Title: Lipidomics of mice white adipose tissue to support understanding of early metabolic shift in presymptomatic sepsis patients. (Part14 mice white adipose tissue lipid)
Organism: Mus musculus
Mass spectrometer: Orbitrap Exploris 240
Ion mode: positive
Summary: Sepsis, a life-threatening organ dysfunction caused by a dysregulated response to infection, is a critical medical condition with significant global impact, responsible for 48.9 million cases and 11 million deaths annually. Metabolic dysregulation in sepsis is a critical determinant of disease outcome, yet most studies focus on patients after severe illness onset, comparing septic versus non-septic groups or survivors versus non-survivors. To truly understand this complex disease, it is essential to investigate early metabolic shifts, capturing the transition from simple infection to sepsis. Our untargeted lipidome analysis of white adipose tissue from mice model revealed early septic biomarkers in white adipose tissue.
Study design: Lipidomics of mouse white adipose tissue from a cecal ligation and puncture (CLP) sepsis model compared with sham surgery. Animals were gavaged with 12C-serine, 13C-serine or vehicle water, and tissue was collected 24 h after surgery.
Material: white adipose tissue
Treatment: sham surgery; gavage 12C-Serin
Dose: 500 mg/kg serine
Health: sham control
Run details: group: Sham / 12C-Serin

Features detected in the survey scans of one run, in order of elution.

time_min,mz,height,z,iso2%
10.98,770.457,1.7e5,-,-
10.99,1302.944,1.5e5,-,-
11.00,702.469,4.5e5,-,-
11.00,707.484,3.1e5,-,-
11.00,704.213,1.9e5,-,-
11.00,236.168,1.9e5,-,-
11.00,736.586,1.5e5,-,-
11.00,227.450,1.4e5,-,-
11.01,613.481,1.6e6,1,-
11.01,629.454,8.0e5,1,-
11.01,642.506,6.9e5,-,-
11.01,678.549,5.8e5,-,-
11.01,650.571,3.8e5,-,-
11.01,591.498,3.5e5,-,-
11.01,776.234,2.4e5,-,-
11.01,910.220,1.8e5,-,-
11.01,354.285,1.4e5,-,-
11.03,203.086,5.9e5,-,-
11.03,1229.987,4.8e5,1,37
11.03,683.503,2.7e5,-,-
11.03,675.567,2.6e5,-,-
11.03,639.565,2.2e5,-,-
11.03,1104.171,2.2e5,-,-
11.04,337.274,1.6e6,1,-
11.04,660.556,8.9e5,1,-
11.04,769.454,5.5e5,-,-
11.04,720.592,4.5e5,-,-
11.04,649.560,3.5e5,-,-
11.04,1106.170,1.8e5,1,-
11.04,817.193,1.7e5,-,-
11.04,707.583,1.5e5,-,-
11.05,599.503,1.4e6,1,11
11.05,716.435,2.4e5,1,-
11.05,584.472,1.5e5,-,-
11.05,1040.326,1.4e5,-,-
11.06,701.466,1.0e6,-,-
11.06,1162.233,2.3e5,-,-
11.06,837.442,2.1e5,-,-
11.06,592.502,1.7e5,-,-
11.06,371.241,1.7e5,-,-
